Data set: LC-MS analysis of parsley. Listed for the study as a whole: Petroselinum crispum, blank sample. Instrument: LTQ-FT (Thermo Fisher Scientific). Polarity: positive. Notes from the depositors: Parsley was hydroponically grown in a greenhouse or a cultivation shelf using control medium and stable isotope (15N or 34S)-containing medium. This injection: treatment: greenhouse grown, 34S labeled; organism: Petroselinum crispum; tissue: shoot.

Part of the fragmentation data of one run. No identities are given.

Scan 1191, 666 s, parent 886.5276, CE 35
550.6411 4
634.5158 31
716.4048 3
717.6996 8
718.3469 80
800.3146 2
802.1541 100
844.2488 2

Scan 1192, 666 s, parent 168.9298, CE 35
86.0470 40
94.8902 69
126.9445 33
141.0292 35
151.1695 100

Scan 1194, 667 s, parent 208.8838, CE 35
122.8553 48
124.8016 100

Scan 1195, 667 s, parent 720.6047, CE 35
466.6764 2
468.6801 3
550.4174 4
552.6115 13
634.3934 13
635.7965 10
636.4527 100

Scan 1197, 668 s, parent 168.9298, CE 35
80.8690 64
84.8813 79
123.0210 68
128.0204 47
149.9434 37
151.1692 54
154.1788 100

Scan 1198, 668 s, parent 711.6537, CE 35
541.0445 9
541.9297 20
542.8017 23
543.6508 59
544.5852 11
604.0027 17
624.7040 30
625.6872 48
626.8359 100
627.7430 75

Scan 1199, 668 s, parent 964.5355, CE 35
712.2554 54
796.6131 52
880.2844 100
922.2075 31

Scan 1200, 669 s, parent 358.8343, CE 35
156.8502 7
177.0010 11
197.1424 11
207.0423 10
238.8877 27
274.8153 100
290.7704 28
298.9368 92
340.3373 27
341.1000 43

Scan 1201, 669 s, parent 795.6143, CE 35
290.7760 7
458.5418 21
542.6404 57
543.4493 100
624.0761 4
626.3984 34
627.3714 39
710.4974 23
711.1281 53
711.7584 32

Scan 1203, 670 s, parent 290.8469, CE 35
122.9065 2
206.8134 100

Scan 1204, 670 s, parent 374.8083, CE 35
290.7451 100
314.8338 4

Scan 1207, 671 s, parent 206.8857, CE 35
122.9207 100

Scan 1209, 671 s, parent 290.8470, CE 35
122.8489 2
206.8169 100

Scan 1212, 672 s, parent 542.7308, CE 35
290.7578 12
458.5520 100
482.7488 3

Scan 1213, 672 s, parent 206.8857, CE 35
122.8125 100

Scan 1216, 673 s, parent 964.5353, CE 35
544.4790 13
795.2259 10
796.2001 25
862.7145 23
880.0650 100

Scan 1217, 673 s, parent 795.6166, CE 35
458.4778 17
459.3284 9
542.5118 67
543.5941 100
626.3179 22
627.4509 74
689.3784 8
709.4925 9
710.5463 27
711.3472 87

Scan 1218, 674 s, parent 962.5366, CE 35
542.5676 70
710.0372 65
760.8578 59
791.8770 53
793.9611 24
878.7076 100

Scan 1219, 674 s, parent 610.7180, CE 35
358.8832 3
466.5280 6
474.6805 5
526.4625 100
546.5123 2
564.7993 2

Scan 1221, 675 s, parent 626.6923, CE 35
458.4777 18
520.5883 4
542.3813 100

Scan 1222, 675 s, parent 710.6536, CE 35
290.8496 4
457.8885 3
539.8987 5
541.7857 11
542.5317 68
544.6484 2
604.3456 6
623.7812 12
625.8835 100
650.4899 3

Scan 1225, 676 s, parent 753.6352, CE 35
419.0945 27
420.0561 17
572.6904 16
584.8353 33
668.5447 100
693.4946 15
698.5860 20
706.7313 22

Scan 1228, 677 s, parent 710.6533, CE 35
539.8444 4
541.8947 20
542.5581 66
604.4786 7
623.7819 14
624.5743 2
625.8060 100
626.8412 14
650.3337 3

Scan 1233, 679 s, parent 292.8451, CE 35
206.8382 30
208.8322 100

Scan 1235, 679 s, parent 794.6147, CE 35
290.8267 6
458.4849 24
542.5063 100
626.2799 46
709.3915 7
710.2153 66
748.3948 4

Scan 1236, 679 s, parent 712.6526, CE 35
460.5474 13
542.2510 28
543.8255 27
544.6098 82
592.6514 4
625.7028 33
627.6992 52
628.5471 100
666.5686 20
670.6103 8

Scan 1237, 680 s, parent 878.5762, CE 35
290.6975 7
458.5001 23
542.5674 100
626.2575 44
709.5117 6
710.3398 65
792.6871 2
793.6359 16
794.3555 78
832.3382 5

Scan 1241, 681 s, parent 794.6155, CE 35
290.8448 5
458.4175 22
541.9483 12
542.6143 100
626.2811 43
709.5999 16
710.2703 54
748.4279 7

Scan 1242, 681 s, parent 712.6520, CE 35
460.5190 24
542.6272 11
544.0541 22
544.6767 69
606.5092 9
625.7213 19
626.7563 9
627.6964 49
628.4218 100
666.6696 21

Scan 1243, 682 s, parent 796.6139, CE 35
460.4561 11
542.4316 53
543.9805 28
544.6141 100
626.3134 9
628.3849 56
710.5556 10
711.7900 25
712.5066 92
750.4302 13

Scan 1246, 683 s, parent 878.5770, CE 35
290.8226 6
374.7065 3
458.0352 4
458.6528 22
542.4042 100
625.8738 13
626.4809 27
710.1205 80
793.4070 8
794.2659 96

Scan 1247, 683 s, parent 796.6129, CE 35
460.4542 20
542.4370 40
544.4805 100
626.3340 17
627.8855 23
628.5694 41
710.2377 13
711.7603 15
712.3975 95
750.7037 12

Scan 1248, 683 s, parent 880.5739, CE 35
460.5132 20
542.3866 52
544.4355 90
626.3557 16
628.2736 36
710.2205 24
712.3083 100
794.0829 16
795.5455 27
796.2374 95

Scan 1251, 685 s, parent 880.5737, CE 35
458.6885 14
542.4422 49
544.0075 14
544.6230 67
626.3055 14
628.4503 33
710.2657 16
712.3909 64
795.4367 19
796.3117 100

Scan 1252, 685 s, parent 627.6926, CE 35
433.0941 27
458.8148 14
459.5529 20
507.6777 9
542.3542 98
543.3776 72
544.0307 100
584.4421 25
605.5328 22

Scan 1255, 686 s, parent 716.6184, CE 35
434.8016 2
548.5861 6
581.0058 3
586.3839 10
631.7733 2
632.5539 58
669.8251 17
670.4872 100

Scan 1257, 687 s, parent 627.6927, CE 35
385.0316 10
459.4095 17
481.7917 23
543.3053 100

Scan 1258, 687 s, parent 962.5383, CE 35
541.7332 36
542.5610 100
710.0334 39
794.1154 47

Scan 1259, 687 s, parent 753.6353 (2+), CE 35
290.8609 42
417.9418 11
564.6982 33
585.8403 48
646.5427 9
667.5227 33
668.5591 89
669.5185 100
735.4101 12
1464.9154 14

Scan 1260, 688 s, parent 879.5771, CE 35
458.1225 12
541.8041 9
542.4559 37
543.3433 75
626.2089 19
627.3172 34
710.2829 35
711.1882 55
794.1296 16
795.2411 100

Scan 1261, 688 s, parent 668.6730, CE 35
524.8657 18
583.6714 100
584.6872 28

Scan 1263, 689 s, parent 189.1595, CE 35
59.9204 19
84.0068 8
130.0085 100

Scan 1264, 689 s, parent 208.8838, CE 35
122.8547 50
124.8075 100

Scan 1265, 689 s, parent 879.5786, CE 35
459.6811 19
542.3760 36
543.4919 59
626.0616 20
627.5825 18
709.6069 17
710.4431 22
711.1848 64
794.5430 18
795.2972 100

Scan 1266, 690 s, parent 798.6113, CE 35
291.0092 8
460.7802 16
462.7870 15
542.6120 11
544.3052 100
546.5556 84
628.2558 22
630.4070 45
712.1373 17
714.2957 71

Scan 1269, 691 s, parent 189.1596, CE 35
59.9235 20
84.0547 7
130.0792 100

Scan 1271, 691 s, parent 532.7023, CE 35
280.7627 5
290.8604 4
364.6472 5
448.4893 100

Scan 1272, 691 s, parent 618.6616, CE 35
219.0037 3
337.0107 3
450.4839 18
532.5250 9
534.4355 100

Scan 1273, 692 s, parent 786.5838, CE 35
450.5012 10
532.0286 6
532.6754 22
534.5385 63
544.0042 3
616.2394 8
617.6279 11
618.4333 40
700.2091 8
702.1258 100

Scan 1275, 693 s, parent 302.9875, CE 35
139.1425 7
218.7799 49
226.9789 17
228.2535 4
231.1451 100
231.9826 14
242.9541 5
258.9937 5
273.1417 5
273.8884 3

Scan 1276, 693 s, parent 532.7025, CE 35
280.8351 6
290.8531 3
364.6724 5
448.4488 100

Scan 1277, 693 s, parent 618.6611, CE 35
382.8234 7
449.9980 8
460.3083 2
532.3974 2
534.0247 30
534.6696 100
544.8179 10
572.4079 4

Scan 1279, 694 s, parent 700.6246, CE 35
280.7191 3
506.9398 8
528.7780 4
532.5806 100
568.0676 3
616.0555 33
616.7537 16
623.7614 3
627.0187 9

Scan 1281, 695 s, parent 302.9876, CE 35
122.8370 100
215.1761 4
216.1191 9
216.7543 4
218.9662 32
227.1226 19
230.7534 17
232.2279 10
265.7697 6
285.0701 12

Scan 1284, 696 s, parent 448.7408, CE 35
196.7651 3
206.8465 8
280.8346 100
290.8346 76
364.4479 56
375.1240 4

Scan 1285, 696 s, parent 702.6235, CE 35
474.8967 3
531.9343 9
533.0808 9
533.8792 19
558.6791 8
617.7598 100
618.6275 10
627.3975 7
629.0668 4
655.8135 3

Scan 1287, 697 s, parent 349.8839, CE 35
181.9740 32
265.7796 100

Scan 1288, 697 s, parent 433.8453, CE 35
150.8535 51
190.9362 59
234.9201 26
247.7315 14
252.9993 100
298.9576 18
313.0813 36
349.7019 63
373.0405 50
415.0832 32

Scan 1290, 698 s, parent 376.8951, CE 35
206.7589 3
209.0714 8
223.0294 5
231.8865 3
234.0363 43
250.0237 5
292.8557 100
338.9366 3
341.2791 7
359.0658 27

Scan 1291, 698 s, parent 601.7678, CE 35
418.0141 11
429.1430 3
431.1642 15
432.0173 17
433.2319 5
433.8597 12
456.7607 17
458.9197 100
517.5142 57
527.8503 4

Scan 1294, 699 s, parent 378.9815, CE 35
208.9232 100

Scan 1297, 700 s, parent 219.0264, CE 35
72.0517 18
130.0639 100
157.9292 17
159.0813 21
173.0177 19
189.1567 69
190.8747 40
199.9919 17
201.1202 73
204.1290 29

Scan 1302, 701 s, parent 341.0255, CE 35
208.8985 100
281.1040 5
322.9891 14
324.1100 12

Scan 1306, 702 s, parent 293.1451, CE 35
147.0723 13
175.2131 7
199.0920 4
209.0394 100
231.0298 18
232.0303 15
247.2969 5
263.0528 13
275.1674 21
276.1251 11

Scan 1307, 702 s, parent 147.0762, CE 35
129.8986 100

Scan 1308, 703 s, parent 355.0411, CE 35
208.9722 17
223.0222 6
293.9948 8
311.0742 3
313.0901 19
323.2291 4
326.3707 16
327.4014 3
337.1010 100
338.0951 22

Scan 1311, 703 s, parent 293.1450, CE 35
129.8962 8
146.9186 100
209.1017 4
230.9390 4
263.0696 8
275.0336 9
276.1620 4

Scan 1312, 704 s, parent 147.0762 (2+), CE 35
129.9273 100

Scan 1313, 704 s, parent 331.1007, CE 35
169.0202 3
185.0193 9
258.9813 4
313.3541 57
314.1378 100

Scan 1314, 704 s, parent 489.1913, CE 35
146.9256 50
343.2938 31
356.1005 100
373.9735 46
391.1012 38
415.9286 69
472.1987 60

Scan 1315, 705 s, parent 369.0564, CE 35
173.0576 2
222.9557 100
288.1272 3
309.2269 3
310.1599 2
323.0741 3
325.1182 4
327.0452 3
351.0738 32
352.0241 2

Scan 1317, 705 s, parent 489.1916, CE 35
146.9946 51
222.0361 74
306.9598 85
386.7526 85
402.2562 42
430.4468 100

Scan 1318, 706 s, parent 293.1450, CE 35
130.0109 4
131.0061 2
132.0183 55
146.9166 83
148.0238 100
233.0011 7
248.1740 8
258.0076 8
276.1211 10

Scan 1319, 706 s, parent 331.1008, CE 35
169.0912 3
184.0788 2
185.0632 8
313.0690 36
314.1545 100

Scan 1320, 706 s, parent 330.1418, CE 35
183.9824 100
286.2155 3
312.0819 21

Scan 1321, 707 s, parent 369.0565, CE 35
105.0881 4
184.0228 4
200.0573 3
223.0490 100
297.2601 2
326.3168 3
351.1467 18

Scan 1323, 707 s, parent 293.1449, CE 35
129.9288 5
132.0653 25
146.8955 89
148.0566 100
174.0969 6
177.0523 3
233.2527 3
258.1611 11
276.1173 19
277.2102 5

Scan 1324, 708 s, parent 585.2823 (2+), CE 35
379.1035 18
422.8339 14
439.1698 19
486.6034 24
493.7276 34
500.9384 28
567.0856 100

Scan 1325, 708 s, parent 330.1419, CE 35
184.0773 100
312.1786 19

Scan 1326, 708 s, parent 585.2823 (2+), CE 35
184.9184 17
287.3485 20
379.8954 17
384.9183 22
434.9844 18
438.9006 100
501.0502 39
512.3937 35
567.0050 32
607.0978 15

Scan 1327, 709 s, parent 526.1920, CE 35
219.0750 20
294.2230 13
307.3586 26
364.8581 8
380.0463 14
381.2941 31
436.1036 20
491.3926 14
492.2387 19
508.7714 100

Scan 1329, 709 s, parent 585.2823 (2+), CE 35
286.1158 47
314.9027 47
378.8541 100
401.0384 43
423.4825 80
439.3046 46
555.6198 47
567.5797 76

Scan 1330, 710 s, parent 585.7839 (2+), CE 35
289.1664 37
379.0678 32
413.7394 100
414.4167 48
433.2735 29
437.3669 60
439.2404 89
487.5397 93
556.5203 31
947.6671 39

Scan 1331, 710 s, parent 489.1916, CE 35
147.0633 16
252.7867 7
285.7003 15
300.2162 8
342.9156 7
344.1178 100
352.4377 6
445.0322 5

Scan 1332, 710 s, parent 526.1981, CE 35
184.9718 13
302.8322 13
329.1915 6
347.2634 17
365.0436 17
381.1461 68
407.2147 7
467.2015 20
508.1207 31
509.2718 100

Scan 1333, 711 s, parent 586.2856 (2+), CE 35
259.9579 100
457.9445 57
471.2825 41

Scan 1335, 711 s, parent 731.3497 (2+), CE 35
330.3640 94
545.6039 32
568.5914 55
585.0592 100

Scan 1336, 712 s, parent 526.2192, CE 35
184.8813 18
224.9702 17
347.3407 13
380.0663 14
381.0680 72
428.1035 17
451.1030 21
467.1406 15
491.1939 9
508.9485 100

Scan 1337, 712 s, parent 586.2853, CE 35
203.2319 41
222.1448 100
379.9127 34
439.1871 78
456.7921 75
465.3580 48
487.9960 45
511.8948 34

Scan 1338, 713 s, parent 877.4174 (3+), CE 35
569.0325 100

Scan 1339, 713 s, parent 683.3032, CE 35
406.8674 43
498.8291 100
499.4532 28
519.0060 28
536.6664 22
537.5406 32
563.0325 30

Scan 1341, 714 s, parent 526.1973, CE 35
301.1842 7
311.1217 31
342.0190 11
363.1724 11
381.2108 100
389.3745 17
407.0529 9
490.9660 9
508.2165 49
509.3057 94

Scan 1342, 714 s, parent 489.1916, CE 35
148.0704 9
321.3229 10
343.0984 12
344.0241 100
453.8717 10
461.0007 11
473.4880 14

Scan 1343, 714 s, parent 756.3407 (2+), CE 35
486.8764 100
572.1581 41
580.1529 60

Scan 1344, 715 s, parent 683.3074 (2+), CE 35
407.2846 15
445.9560 37
537.0560 100
585.2652 33
665.1701 31

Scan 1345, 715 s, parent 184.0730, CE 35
59.9534 13
85.9278 100
124.9796 29
166.0132 4

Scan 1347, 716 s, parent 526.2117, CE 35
331.0747 10
365.0815 13
381.1317 72
405.3008 13
407.3476 10
424.0546 9
437.0531 10
467.2179 28
508.2811 14
509.3095 100

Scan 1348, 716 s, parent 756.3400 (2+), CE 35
396.9941 16
415.1765 28
571.1674 31
657.8376 27
738.1393 100

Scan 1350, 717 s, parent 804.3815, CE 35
436.1760 68
658.0230 100

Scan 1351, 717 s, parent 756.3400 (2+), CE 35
296.1896 33
415.1536 100
429.0034 72
648.6265 93
675.7767 71
696.1601 72
697.4848 78

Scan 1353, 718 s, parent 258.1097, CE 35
103.9778 100
212.0406 2

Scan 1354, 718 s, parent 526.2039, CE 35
347.1575 13
363.1165 21
365.1263 43
381.0747 46
387.8099 28
407.3301 19
467.1437 21
491.0212 13
508.1671 25
509.0417 100

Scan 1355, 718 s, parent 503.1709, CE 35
147.0412 48
185.1755 26
309.1664 83
341.3448 67
357.3478 31
405.1597 74
413.3651 42
485.8458 100

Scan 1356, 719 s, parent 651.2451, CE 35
295.1918 16
309.3712 16
407.1355 25
475.1484 20
486.4228 23
505.3322 31
553.1916 100
605.1981 25

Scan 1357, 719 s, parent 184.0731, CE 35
59.9740 14
70.9182 2
85.9517 100
124.8642 27
166.0499 4

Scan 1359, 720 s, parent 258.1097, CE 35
103.9526 100

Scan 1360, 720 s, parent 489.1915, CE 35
146.9529 5
147.9159 100
344.1364 11
391.8348 2

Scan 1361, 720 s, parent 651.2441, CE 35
320.9222 28
324.8951 57
381.3555 33
405.4293 68
407.0862 35
487.1234 96
505.3939 87
513.8754 28
552.0125 100
588.5656 51

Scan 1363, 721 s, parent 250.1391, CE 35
135.8524 28
145.8344 43
180.1050 95
188.0668 100
222.1227 61
223.1414 69
232.2388 74
232.9195 19

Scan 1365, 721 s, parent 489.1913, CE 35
146.9167 2
147.9539 100
343.9880 3

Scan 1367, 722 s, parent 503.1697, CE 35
147.0512 100
225.0772 38
323.3646 17
367.2361 21
383.0802 31
459.4161 49
484.9273 38

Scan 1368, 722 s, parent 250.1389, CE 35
116.0960 42
147.8714 28
170.0292 38
190.1414 100
204.1783 33
205.9013 21
207.8981 32
214.0480 21
222.8805 18
232.0698 78

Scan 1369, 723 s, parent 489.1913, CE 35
147.0378 34
148.0644 100
148.9383 47
215.0189 2
343.9935 5
345.1237 16
393.2369 7
402.2632 2
419.1676 3
473.3889 4

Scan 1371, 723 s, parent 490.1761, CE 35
148.0064 100
324.7663 3

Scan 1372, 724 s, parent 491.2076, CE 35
147.0356 46
148.0859 100
149.0255 42
343.9875 9
345.2787 4
473.3065 5
474.4588 2

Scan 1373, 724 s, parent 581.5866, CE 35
253.0898 23
297.1721 15
400.9276 32
434.0757 65
435.0454 100
447.8033 38
482.8795 21
543.0694 21
562.7224 46
564.1470 22

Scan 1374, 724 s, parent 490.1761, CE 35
147.8969 100
149.0468 3
182.9322 5
346.0518 3

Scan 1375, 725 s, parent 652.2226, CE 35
270.9106 6
306.8490 17
324.9793 100
342.8764 23
472.1688 6
486.2665 8
487.0842 15
504.4296 5
616.5449 5
634.2312 11
